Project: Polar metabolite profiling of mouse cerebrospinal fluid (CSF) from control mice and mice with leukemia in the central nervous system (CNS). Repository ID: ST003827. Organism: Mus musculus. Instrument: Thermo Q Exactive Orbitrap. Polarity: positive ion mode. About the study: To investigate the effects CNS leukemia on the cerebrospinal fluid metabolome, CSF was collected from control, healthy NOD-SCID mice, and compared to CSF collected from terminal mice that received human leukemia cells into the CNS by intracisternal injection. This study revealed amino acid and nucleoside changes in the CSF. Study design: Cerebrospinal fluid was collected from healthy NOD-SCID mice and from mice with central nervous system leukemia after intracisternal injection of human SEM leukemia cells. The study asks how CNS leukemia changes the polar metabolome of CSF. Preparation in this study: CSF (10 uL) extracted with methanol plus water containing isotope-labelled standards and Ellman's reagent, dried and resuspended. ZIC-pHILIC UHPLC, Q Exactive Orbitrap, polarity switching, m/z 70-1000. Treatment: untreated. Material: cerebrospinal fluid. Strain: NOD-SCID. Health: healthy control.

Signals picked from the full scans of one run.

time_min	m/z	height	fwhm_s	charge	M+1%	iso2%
2.22	261.130	1.1e6	8	-	-	-
2.22	138.994	9.9e5	32	-	-	-
2.22	204.138	9.6e5	6	-	-	-
2.22	317.156	9.3e5	13	-	-	-
2.22	343.209	9.2e5	13	-	-	-
2.22	429.269	8.7e5	11	-	-	-
2.22	185.117	8.0e5	16	-	-	-
2.25	251.084	2.3e6	13	-	-	-
2.25	221.169	1.6e6	24	-	-	-
2.25	253.091	1.5e6	35	-	-	-
2.25	223.996	1.1e6	11	-	-	-
2.25	466.986	9.8e5	26	-	-	-
2.25	507.335	9.4e5	8	-	-	-
2.25	490.273	7.2e5	14	-	-	-
2.25	357.162	7.2e5	13	-	-	-
2.27	222.031	1.9e6	13	-	-	-
2.27	208.069	1.9e6	14	-	-	-
2.27	133.086	1.1e6	19	-	-	-
2.27	177.112	9.7e5	22	-	-	-
2.27	227.078	9.1e5	11	-	-	-
2.27	352.141	8.3e5	19	-	-	-
2.27	242.084	7.4e5	8	-	-	-
2.30	167.106	2.9e6	19	-	-	-
2.30	186.112	2.4e6	16	-	-	-
2.30	151.086	1.6e6	13	-	-	-
2.30	278.149	1.1e6	26	-	-	-
2.30	181.079	1.0e6	8	-	-	-
2.30	272.185	7.4e5	18	-	-	-
2.30	351.722	5.9e5	26	-	-	-
2.30	170.096	5.5e5	13	-	-	-
2.33	240.068	2.3e6	32	-	-	-
2.33	595.243	1.5e6	10	-	-	-
2.33	102.128	9.3e5	64	-	-	-
2.33	270.088	8.9e5	18	-	-	-
2.33	288.099	8.5e5	18	-	-	-
2.33	388.207	8.3e5	22	-	-	-
2.33	449.348	7.3e5	37	-	-	-
2.33	256.128	6.7e5	16	-	-	-
2.33	279.089	5.3e5	16	-	-	-
2.35	221.125	1.3e6	21	-	-	-
